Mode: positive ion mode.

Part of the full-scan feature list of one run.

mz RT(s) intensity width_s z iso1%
496.375 412 6.4e3 3 1 23
324.289 412 4.9e3 3 1 24
574.385 412 4.5e3 4 - -
383.207 412 3.6e3 4 - -
391.281 412 5.2e3 3 - -
722.515 412 3.9e3 4 1 52
504.304 413 5.7e3 3 - -
339.288 413 4.6e3 13 1 30
260.638 413 4.5e3 3 - -
362.241 413 4.0e3 7 - -
482.323 413 2.6e4 3 1 20
341.304 413 1.9e4 3 1 21
321.237 413 4.8e3 3 - -
299.257 413 4.1e3 3 - -
330.245 414 1.0e4 4 - -
546.353 414 1.7e4 3 1 27
281.662 414 1.7e4 3 2 31
608.323 414 4.9e3 3 1 39
780.551 414 3.3e3 8 - -
104.106 415 2.1e4 4 1 7
454.605 415 9.9e3 2 - -
476.369 415 7.5e3 3 1 28
115.963 415 8.2e3 151 - -
255.942 415 6.4e3 3 - -
337.104 416 4.2e3 19 - -
427.307 416 4.1e3 4 - -
312.361 416 6.8e3 4 1 29
808.574 416 3.8e3 3 - -
762.588 416 3.2e3 14 - -
400.379 417 4.3e3 4 1 31
354.288 417 3.8e3 3 - -
627.533 418 6.0e3 32 1 41
309.203 418 1.2e4 3 1 15
478.327 418 9.1e3 6 1 25
297.239 419 3.8e3 5 - -
480.404 420 1.8e4 4 1 29
125.085 420 7.5e3 31 - -
441.188 420 1.1e4 3 - -
285.241 420 3.4e3 2 - -
425.426 420 7.2e3 2 - -
198.939 421 1.1e4 1 - -
231.908 421 9.1e3 1 - -
280.095 421 7.1e3 4 - -
151.034 421 6.2e3 17 - -
77.039 421 5.5e3 2 - -
100.112 421 4.5e3 1 - -
448.292 421 9.8e3 3 - -
550.388 421 6.1e3 3 - -
403.231 421 4.4e3 3 1 24
329.160 421 3.3e3 4 - -
566.276 421 1.5e4 3 - -
421.270 421 8.7e3 14 - -
588.258 421 5.3e3 3 - -
781.553 421 5.2e3 4 - -
583.265 421 5.2e3 2 - -
302.615 421 5.0e3 3 - -
828.548 421 3.6e3 8 1 45
600.467 421 3.4e3 3 - -
501.299 422 2.6e4 3 2 47
269.643 422 1.7e4 3 - -
538.244 422 1.5e4 3 1 27
310.309 422 1.3e4 4 1 23
482.835 422 1.2e4 2 1 27
518.255 422 1.1e4 3 - -
500.244 422 6.9e3 3 - -
261.650 422 6.6e3 3 - -
290.138 422 5.5e3 4 - -
520.773 422 4.3e3 2 - -
504.537 422 4.0e3 2 - -
443.252 422 3.6e3 24 - -
778.533 422 3.3e3 5 - -
279.612 422 3.3e3 3 - -
495.236 422 3.3e3 3 - -
605.252 422 3.3e3 3 - -
271.984 422 3.2e3 3 - -
461.264 422 1.4e4 4 1 25
273.163 422 8.1e3 3 - -
727.565 422 5.0e3 6 1 34
867.535 422 4.4e3 6 1 44
963.639 422 4.3e3 2 1 47
271.980 422 3.2e3 3 - -
556.445 422 3.8e3 4 - -
514.332 422 9.2e3 3 2 68
541.292 422 6.8e3 3 2 58
531.309 422 5.0e3 3 2 61
526.023 423 2.0e4 3 - -
388.204 423 4.0e3 3 - -
631.329 423 2.8e4 3 1 23
546.779 423 2.2e4 2 - -
530.377 423 1.1e4 3 - -
627.471 423 8.6e3 1 - -
332.628 423 7.8e3 4 - -
273.674 423 7.1e3 3 - -
370.363 423 6.2e3 3 1 26
312.160 423 3.9e3 4 - -
332.130 423 3.5e3 3 - -
546.899 423 3.4e3 2 - -
282.673 423 2.3e4 3 - -
625.313 423 1.7e4 4 - -
646.280 423 1.6e4 3 1 50
592.346 423 1.1e4 4 1 38
294.187 423 1.1e4 3 2 47
552.331 423 1.1e4 3 2 46
535.356 423 1.0e4 3 2 97
554.334 423 9.6e3 3 2 70
626.306 423 9.4e3 4 - -
614.337 423 9.0e3 3 1 30
315.649 423 8.4e3 4 2 40
303.192 423 8.4e3 3 2 47
526.173 423 7.0e3 2 - -
805.028 423 6.8e3 2 2 102
324.144 423 5.7e3 3 2 52
375.214 423 4.5e3 3 3 60
808.029 423 4.5e3 2 1 62
177.956 423 4.3e3 6 - -
553.323 423 4.2e3 4 2 64
632.945 423 3.7e3 4 2 68
604.308 423 3.5e3 3 - -
333.622 423 3.3e3 4 - -
289.647 423 3.3e3 2 - -
323.638 424 1.9e4 4 1 16
311.162 424 7.2e3 4 2 42
283.661 424 5.6e3 3 - -
630.303 424 5.5e3 4 - -
512.416 424 5.1e3 3 - -
585.830 424 4.2e3 3 2 60
272.659 424 3.3e3 4 - -
735.417 424 1.8e4 3 1 36
442.389 424 1.1e4 3 1 24
600.400 425 7.0e3 3 1 40
468.391 425 6.3e3 3 - -
473.347 425 4.0e3 4 - -
790.558 426 3.5e3 11 - -
429.325 426 6.8e3 3 1 26
424.362 426 3.3e3 3 - -
140.998 427 1.4e4 37 - -
143.995 427 7.3e3 6 - -
363.311 427 6.0e3 3 - -
450.292 427 5.1e3 14 - -
339.287 427 4.4e3 7 - -
239.966 427 3.3e3 7 - -
341.266 427 1.7e4 3 - -
385.292 427 1.1e4 3 1 27
339.291 427 4.4e3 8 - -
362.239 427 3.6e3 3 - -
530.321 428 6.3e3 3 1 27
297.240 428 6.1e3 3 1 17
400.272 428 4.5e3 11 - -
372.272 428 5.0e3 42 - -
273.646 428 3.8e3 3 2 35
538.348 428 3.4e3 3 - -
400.277 428 4.1e3 3 - -
214.917 428 1.1e4 12 - -
225.911 428 1.0e4 62 - -
403.284 428 4.1e3 3 1 28
311.256 428 3.5e3 3 - -
344.261 429 7.3e3 4 1 20
634.340 429 4.9e3 3 1 46
294.672 429 2.2e4 3 1 7
550.628 429 4.0e3 2 - -
413.266 429 5.8e3 2 - -
450.307 430 7.0e3 3 - -
399.769 430 9.9e3 52 - -
217.104 431 7.0e3 43 - -
706.527 431 5.4e3 4 - -
383.204 431 3.3e3 3 - -
371.265 432 1.8e4 49 2 45
412.777 432 4.5e3 50 - -
790.562 432 3.3e3 3 - -
604.541 432 3.3e3 2 - -
341.178 433 2.0e4 3 1 20
359.149 433 5.6e3 2 - -
398.761 433 3.6e3 39 - -
229.142 433 5.3e3 5 - -
285.221 433 5.0e3 3 - -
325.199 433 3.5e3 3 1 33
300.289 433 5.2e3 3 - -
282.638 433 4.1e3 3 2 53
261.650 433 3.7e3 3 - -
463.259 433 3.5e3 5 - -
504.278 433 2.6e4 3 1 23
485.301 433 6.7e3 2 2 64
484.250 433 6.2e3 3 - -
735.692 433 5.4e3 2 - -
502.261 433 4.7e3 3 - -
448.316 433 4.5e3 3 - -
534.302 433 4.1e3 2 1 42
354.283 433 4.1e3 56 - -
466.721 434 2.1e4 2 - -
461.234 434 1.6e4 3 1 24
294.315 434 1.6e4 3 1 23
490.326 434 9.0e3 3 - -
445.268 434 7.6e3 3 1 20
388.392 434 6.1e3 4 1 35
466.832 434 5.8e3 2 - -
312.325 434 5.5e3 3 1 22
253.649 434 5.5e3 3 - -
567.276 434 4.1e3 3 - -
867.547 434 3.8e3 3 - -
392.289 434 3.8e3 4 - -
282.143 434 3.2e3 3 - -
522.247 434 9.1e3 3 1 29
548.296 434 6.3e3 10 1 25
828.550 434 4.9e3 3 - -
604.427 434 3.5e3 3 - -
355.282 434 3.4e3 12 - -
530.358 434 1.3e4 3 1 30
273.667 434 5.6e3 3 2 50
733.402 435 1.8e4 3 1 38
341.305 435 5.4e3 12 - -
767.408 435 3.3e3 3 1 43
526.314 435 2.3e4 9 1 23
274.673 435 1.3e4 4 2 32
379.282 435 5.1e3 3 - -
401.266 436 4.5e3 3 - -
282.277 436 5.1e3 3 - -
445.117 436 4.7e3 2 1 41
504.401 437 3.2e3 2 - -
317.179 437 5.9e3 3 1 17
279.233 437 1.8e4 3 - -
335.152 437 3.3e3 3 - -
788.609 438 9.6e3 3 - -
751.414 439 1.6e4 3 - -
527.317 439 3.3e3 7 - -
514.328 439 7.3e3 3 - -
538.341 439 4.5e3 17 - -
340.392 440 7.2e3 3 - -
377.265 440 6.6e3 3 1 26
548.409 440 4.7e3 18 - -
534.389 440 4.2e3 6 - -
326.305 440 1.1e4 4 1 21
337.274 440 7.7e3 3 - -
355.283 440 6.1e3 7 - -
439.237 440 4.6e3 3 - -
650.437 440 3.5e3 4 1 34
245.224 440 3.2e3 3 - -
508.440 440 3.2e3 2 - -
536.408 440 8.5e3 3 - -
263.237 440 6.6e3 3 - -
133.063 440 4.5e3 96 - -
478.328 441 8.0e3 30 - -
186.981 441 4.0e3 31 - -
744.576 441 3.8e3 4 - -
516.383 442 3.8e3 2 - -
504.344 442 3.3e3 16 - -
344.261 442 9.3e3 4 1 23
421.266 442 3.9e3 3 - -
201.974 442 3.3e3 60 - -
516.391 443 3.7e3 7 - -
362.238 443 3.9e3 25 - -
217.104 444 7.3e3 12 - -
182.961 444 4.6e3 93 - -
305.246 444 3.2e3 2 - -
400.768 444 3.5e3 31 - -
461.288 444 3.4e3 5 - -
601.519 444 3.3e3 24 1 37
735.420 444 1.8e4 2 1 34
184.985 444 9.7e3 31 - -
496.337 444 3.5e3 4 - -
751.395 444 3.4e3 3 1 40
383.204 445 3.7e3 8 - -
538.385 446 9.6e3 3 1 28
229.142 446 6.3e3 8 - -
833.585 446 3.3e3 3 - -
166.101 447 3.9e3 5 - -
384.303 447 3.5e3 1 - -
280.095 447 3.7e3 9 - -
548.407 447 3.5e3 12 - -
546.486 447 3.4e3 12 - -
385.167 448 2.6e4 3 1 25
373.211 448 2.2e4 3 1 21
311.236 448 2.0e4 3 1 23
351.217 448 9.6e3 3 1 34
435.181 448 6.0e3 3 1 25
293.225 448 4.4e3 3 1 30
744.593 448 4.0e3 6 - -
400.303 448 4.0e3 4 - -
753.519 448 4.6e3 3 - -
400.274 448 3.9e3 3 - -
247.167 448 3.5e3 6 - -
518.361 448 5.0e3 3 1 31
480.344 449 4.0e3 5 - -
384.306 449 3.2e3 2 - -
679.418 450 8.3e3 3 1 43
378.296 450 6.2e3 6 1 22
437.194 450 4.7e3 10 - -
695.395 450 3.8e3 3 1 47
359.240 450 3.9e3 19 - -
217.104 450 7.6e3 5 - -
310.311 450 1.0e4 2 - -
241.882 450 8.2e3 2 - -
319.196 450 7.4e3 1 - -
100.111 450 4.9e3 3 - -
256.263 451 1.6e4 4 1 17
516.383 451 4.1e3 6 - -
284.910 451 3.8e3 42 - -
264.268 451 3.3e3 9 - -
343.287 451 2.1e4 27 - -
229.139 451 6.4e3 8 - -
628.537 451 3.5e3 21 - -
867.543 451 5.4e3 10 - -
741.532 451 4.1e3 11 - -
264.264 452 3.2e3 2 - -
166.106 452 4.1e3 24 - -
255.232 452 4.0e3 3 - -
352.177 452 1.1e4 3 1 21
219.210 452 1.0e4 3 - -
311.150 452 1.0e4 3 1 29
334.204 452 4.6e3 3 - -
318.224 452 4.2e3 4 - -
238.222 453 4.7e3 3 - -
293.181 453 3.3e3 4 - -
755.493 453 5.6e3 2 - -
735.670 453 2.7e4 2 - -
742.779 453 1.8e4 2 - -
796.544 453 1.4e4 2 1 38
473.416 454 2.1e4 2 - -
377.185 454 1.9e4 3 2 49
159.076 454 1.8e4 2 - -
753.361 454 1.0e4 2 1 41
804.399 454 1.0e4 3 1 40
325.138 454 8.9e3 3 - -
378.183 454 8.5e3 3 2 49
529.253 454 7.5e3 2 - -
360.212 454 7.5e3 3 - -
360.708 454 4.7e3 3 - -
585.318 454 4.1e3 3 - -
714.741 454 2.7e4 2 1 11
721.190 454 2.0e4 3 - -
484.437 454 1.0e4 3 1 28
510.452 455 1.7e4 3 1 32
259.166 455 1.5e4 3 1 22
599.504 455 3.8e3 69 - -
703.844 455 8.4e3 3 - -
411.181 455 8.1e3 4 1 28
577.519 455 6.2e3 62 1 41
365.160 455 5.7e3 4 - -
128.061 455 5.2e3 3 - -
717.683 455 4.7e3 1 - -
115.053 455 4.5e3 3 - -
223.170 455 4.4e3 3 - -
177.163 455 4.3e3 3 - -
135.116 455 3.8e3 3 - -
629.547 455 3.6e3 28 1 39
757.377 455 3.5e3 3 1 38
171.116 455 3.5e3 2 - -
733.380 455 2.2e4 2 1 40
327.216 455 2.1e4 3 1 32
118.065 455 2.1e4 172 - -
235.169 455 2.0e4 3 1 18
669.417 455 1.5e4 4 1 38
359.165 455 1.3e4 3 - -
687.390 455 1.0e4 3 1 46
729.586 455 1.0e4 46 - -
605.550 455 9.9e3 62 1 41
207.136 455 9.7e3 3 1 17
627.534 455 9.6e3 48 1 41
592.471 455 7.7e3 17 1 35
678.503 455 6.3e3 18 1 38
766.573 455 5.8e3 3 - -
782.851 455 5.6e3 2 - -
203.180 455 5.3e3 3 - -
245.224 455 5.3e3 3 - -
633.520 455 4.6e3 4 1 43
131.084 455 4.5e3 3 - -
249.181 455 4.0e3 2 - -
813.685 455 3.7e3 13 1 44
209.153 455 3.6e3 3 - -
358.166 455 3.6e3 3 - -
191.179 455 3.5e3 3 - -
769.581 455 3.5e3 4 - -
346.271 455 3.4e3 3 - -
603.534 456 9.5e3 62 1 39
850.555 456 9.2e3 3 1 36
744.594 456 7.3e3 2 - -
734.567 456 5.2e3 24 - -
203.176 456 4.6e3 3 - -
675.435 456 3.8e3 3 - -
480.344 456 8.3e3 3 1 26
812.610 456 8.2e3 10 - -
689.559 456 6.1e3 27 1 41
417.196 456 3.9e3 4 - -
770.613 456 5.2e3 26 - -
740.484 456 4.6e3 4 - -
182.963 457 4.0e3 3 - -
399.256 457 3.2e3 37 - -
425.285 457 9.8e3 3 1 25
515.358 458 3.6e3 43 - -
343.286 459 2.3e4 24 - -
142.986 459 3.8e3 2 - -
460.270 459 3.7e3 5 1 45
163.097 459 3.2e3 3 - -
174.127 459 5.4e3 3 - -
751.405 459 3.7e3 2 - -
506.359 459 3.7e3 4 - -
264.268 459 3.6e3 7 - -
384.304 459 3.5e3 2 - -
369.209 460 7.4e3 2 - -
229.139 460 6.7e3 5 - -
247.167 460 3.4e3 10 - -
